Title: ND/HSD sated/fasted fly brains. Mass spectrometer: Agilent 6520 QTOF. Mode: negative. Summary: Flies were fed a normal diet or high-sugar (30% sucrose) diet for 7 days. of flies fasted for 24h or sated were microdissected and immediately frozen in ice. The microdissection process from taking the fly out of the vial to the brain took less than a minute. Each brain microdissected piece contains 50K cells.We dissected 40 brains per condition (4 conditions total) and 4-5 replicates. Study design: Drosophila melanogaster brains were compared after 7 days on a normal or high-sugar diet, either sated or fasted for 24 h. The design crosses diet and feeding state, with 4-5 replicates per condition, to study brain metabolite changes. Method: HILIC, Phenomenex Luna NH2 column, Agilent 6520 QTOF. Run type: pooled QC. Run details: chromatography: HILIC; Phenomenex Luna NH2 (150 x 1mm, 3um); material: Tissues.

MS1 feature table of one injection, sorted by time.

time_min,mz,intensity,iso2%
11.25,440.871,7.9e2,-
11.27,302.947,1.2e3,-
11.27,258.048,7.9e2,-
11.28,310.932,1.7e3,-
11.28,258.986,1.5e3,-
11.28,458.827,1.2e3,-
11.28,186.038,1.1e3,-
11.28,99.006,1.1e3,-
11.28,540.821,7.9e2,-
11.28,512.830,7.6e2,-
11.28,257.045,7.6e2,-
11.30,392.857,1.2e3,-
11.30,392.935,1.2e3,-
11.30,183.006,1.1e3,-
11.30,450.825,1.0e3,-
11.30,376.905,9.7e2,-
11.30,288.893,9.7e2,-
11.30,498.822,7.6e2,-
11.32,286.897,2.1e3,-
11.32,180.927,1.6e3,-
11.32,248.894,1.2e3,-
11.32,358.944,1.2e3,-
11.32,534.809,8.7e2,-
11.32,474.937,7.8e2,-
11.33,248.973,2.2e3,-
11.33,354.859,1.4e3,-
11.33,127.001,8.4e2,-
11.33,240.881,8.3e2,-
11.33,161.992,7.4e2,-
11.35,434.947,2.0e3,-
11.35,410.901,1.6e3,-
11.35,258.046,1.4e3,-
11.35,212.020,1.2e3,-
11.35,402.976,1.1e3,-
11.35,516.949,1.0e3,-
11.35,516.786,9.2e2,-
11.35,404.809,8.9e2,-
11.35,182.923,7.5e2,-
11.37,344.935,2.3e3,-
11.37,224.933,1.7e3,-
